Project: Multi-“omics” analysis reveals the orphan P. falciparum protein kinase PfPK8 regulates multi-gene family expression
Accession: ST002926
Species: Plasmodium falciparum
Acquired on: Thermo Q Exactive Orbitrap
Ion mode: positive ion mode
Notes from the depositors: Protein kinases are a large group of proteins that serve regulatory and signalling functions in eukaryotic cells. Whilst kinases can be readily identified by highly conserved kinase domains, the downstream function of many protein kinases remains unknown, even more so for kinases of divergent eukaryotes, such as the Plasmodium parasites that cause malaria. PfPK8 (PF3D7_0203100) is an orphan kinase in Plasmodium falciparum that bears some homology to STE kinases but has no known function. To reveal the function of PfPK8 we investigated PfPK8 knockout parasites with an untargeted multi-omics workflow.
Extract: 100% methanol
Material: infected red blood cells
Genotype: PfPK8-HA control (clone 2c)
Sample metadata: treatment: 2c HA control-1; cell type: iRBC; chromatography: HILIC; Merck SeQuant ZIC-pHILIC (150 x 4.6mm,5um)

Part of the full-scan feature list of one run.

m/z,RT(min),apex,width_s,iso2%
244.154,20.74,2.5e5,395,-
340.216,20.76,4.4e5,4,-
104.071,20.76,3.2e5,75,-
302.566,20.76,1.7e5,11,-
114.055,20.76,1.6e5,104,-
235.173,20.76,1.5e5,69,-
713.558,20.84,1.2e5,6,-
340.217,20.89,4.0e5,4,-
340.313,20.89,2.2e5,14,-
100.112,20.99,1.5e5,8,-
369.250,21.01,7.3e5,15,-
185.129,21.03,4.6e5,13,-
331.148,21.09,4.2e5,30,-
353.155,21.11,1.3e5,29,-
340.314,21.13,1.6e5,9,-
179.128,21.15,1.1e6,14,-
175.144,21.20,1.4e6,12,-
340.225,21.20,3.1e5,19,-
100.112,21.20,1.4e5,10,-
257.933,21.30,1.5e5,12,-
340.806,21.32,1.4e5,11,-
298.187,21.49,1.6e5,16,-
130.086,21.49,1.5e5,15,-
123.040,21.50,3.8e5,248,-
189.178,21.50,2.6e5,12,-
189.146,21.50,1.6e5,12,-
340.303,21.52,2.7e5,15,-
340.225,21.63,2.3e5,10,-
340.315,21.68,1.7e5,9,-
97.991,21.85,1.5e5,136,-
246.181,21.87,9.1e5,10,-
115.087,21.97,4.3e5,14,-
146.165,21.97,2.8e5,145,-
155.079,21.99,2.9e5,13,-
340.225,22.05,1.2e5,12,-
252.163,22.06,4.2e5,11,-
161.128,22.17,3.8e5,12,-
189.135,22.31,2.5e5,16,-
255.098,22.45,2.8e5,23,-
267.060,22.57,1.2e5,27,-
147.103,22.61,2.9e5,7,-
147.124,22.62,6.8e5,8,-
413.166,22.62,1.7e5,14,-
207.051,22.62,1.3e5,21,-
315.187,22.64,3.5e5,15,21
210.109,22.64,2.8e5,24,-
337.169,22.64,1.2e5,18,-
185.069,22.66,4.6e5,21,-
461.293,22.66,2.3e5,11,21
315.201,22.67,4.8e5,13,-
129.102,22.67,3.6e5,13,-
191.103,22.67,3.3e5,13,-
148.110,22.67,3.1e5,14,-
391.185,22.67,2.6e5,13,-
340.216,22.67,1.5e5,5,-
358.201,22.67,1.5e5,17,-
559.268,22.67,1.3e5,10,-
477.271,22.69,1.9e5,11,-
170.098,22.69,1.6e5,21,-
337.183,22.69,1.3e5,13,-
147.125,22.74,5.3e5,11,-
147.103,22.74,4.8e5,5,-
191.077,22.74,2.6e5,25,-
331.165,22.74,1.7e5,15,-
147.093,22.76,1.8e5,7,-
226.086,22.76,1.4e5,23,-
147.100,22.78,4.3e5,7,-
209.075,22.83,1.4e5,13,19
205.068,22.93,1.3e5,34,-
217.068,23.05,2.0e5,34,-
197.101,23.59,7.5e5,24,-
213.075,23.60,1.8e5,21,-
175.059,23.60,1.6e5,10,-
130.097,23.62,1.4e5,19,-
175.106,23.63,7.1e5,18,-
175.093,23.63,2.3e5,9,-
175.135,23.65,1.2e6,19,-
175.099,23.65,6.1e5,5,-
176.116,23.68,6.6e5,20,-
371.215,23.68,5.0e5,15,-
523.342,23.68,2.1e5,11,-
545.320,23.68,1.3e5,14,-
219.109,23.70,3.1e5,19,-
158.092,23.70,1.6e5,16,-
238.115,23.72,2.5e5,22,-
175.090,23.74,1.8e5,22,-
219.083,23.77,1.8e5,24,-
175.147,23.77,1.7e5,6,-
175.106,23.91,3.0e5,5,-
141.051,24.94,1.3e5,115,-
239.139,25.05,1.7e5,128,-
97.991,25.16,1.3e5,114,-
186.944,25.82,1.5e5,11,13
226.936,25.82,1.2e5,9,-
292.908,25.84,1.5e5,7,16
217.068,25.86,2.6e5,28,-
205.068,25.86,2.3e5,27,-
413.288,25.96,3.1e5,28,-
128.915,26.08,1.4e5,6,-
128.945,26.11,7.9e5,7,-
